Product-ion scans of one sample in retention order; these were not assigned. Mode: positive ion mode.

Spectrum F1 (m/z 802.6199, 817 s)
70-100%: 681.5427 | 30-70%: 140.0683; 715.5696; 802.6213 | 10-30%: 417.2978; 740.6175 | 0-10%: 91.9028; 91.9078; 107.9172; 210.0717; 291.0426; 377.3062; 399.2856; 506.0346; 561.9533; 647.5240; 685.5384; 699.5676; 718.4324; 728.6165; 734.5855

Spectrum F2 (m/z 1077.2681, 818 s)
70-100%: 1077.2633 | 30-70%: 91.0575 | 10-30%: 167.0560; 285.0100; 287.0083; 299.0613; 300.0625; 301.0584; 355.0695; 356.0705; 357.0681; 358.0695; 359.0293; 360.0298; 361.0262 | 0-10%: 93.0545; 225.0433; 286.0106; 359.0695; 362.0219; 373.1004; 432.0908

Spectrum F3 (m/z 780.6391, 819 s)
70-100%: 780.6386 | 30-70%: 252.1444; 516.3895 | 10-30%: 118.0863; 236.1497; 498.3784 | 0-10%: 81.0700; 84.0806; 95.0856; 100.0758; 160.0967; 178.1070; 184.0722; 214.1809; 216.1230; 237.1526; 436.3816; 454.3914; 484.3966; 502.4059; 514.4101; 591.5232

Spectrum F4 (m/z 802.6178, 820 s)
70-100%: 681.5427 | 30-70%: 140.0682; 715.5633; 802.6208 | 10-30%: 417.2979; 740.6153 | 0-10%: 91.9055; 113.0597; 114.0894; 122.0575; 158.9650; 226.9521; 341.4216; 377.3066; 399.2843; 433.2905; 653.5377; 657.7145; 685.5332; 699.5582; 728.6240; 793.1497

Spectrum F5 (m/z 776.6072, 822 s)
70-100%: 655.5268 | 30-70%: 140.0682; 689.5565; 776.6156 | 10-30%: 391.2825; 417.2982; 714.6005 | 0-10%: 81.0701; 91.9042; 95.0859; 122.0574; 167.9802; 185.9905; 351.2887; 627.5247; 659.5181; 673.5423; 692.6151; 702.5954

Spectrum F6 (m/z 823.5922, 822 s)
70-100%: 823.5995 | 30-70%: 765.6443 | 10-30%: 184.0731; 236.1497 | 0-10%: 95.9347; 121.1019; 144.1017; 207.7698; 237.1534; 467.7820; 467.8612; 500.3978; 501.4006; 522.8872; 612.2663; 806.2815

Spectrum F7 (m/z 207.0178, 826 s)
70-100%: 115.9642 | 30-70%: 133.9747 | 10-30%: 184.0018 | 0-10%: 116.9720; 156.9909; 165.1142; 165.9912; 207.0178

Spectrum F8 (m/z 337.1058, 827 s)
70-100%: 337.1049 | 10-30%: 272.8665; 290.8788 | 0-10%: 80.9713; 136.9522; 200.8827; 213.0397; 231.0181; 232.8706; 246.8885; 292.1173; 308.8990; 317.8947; 318.1968

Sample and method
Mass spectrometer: Q Exactive
Sample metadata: run type: blank
Title: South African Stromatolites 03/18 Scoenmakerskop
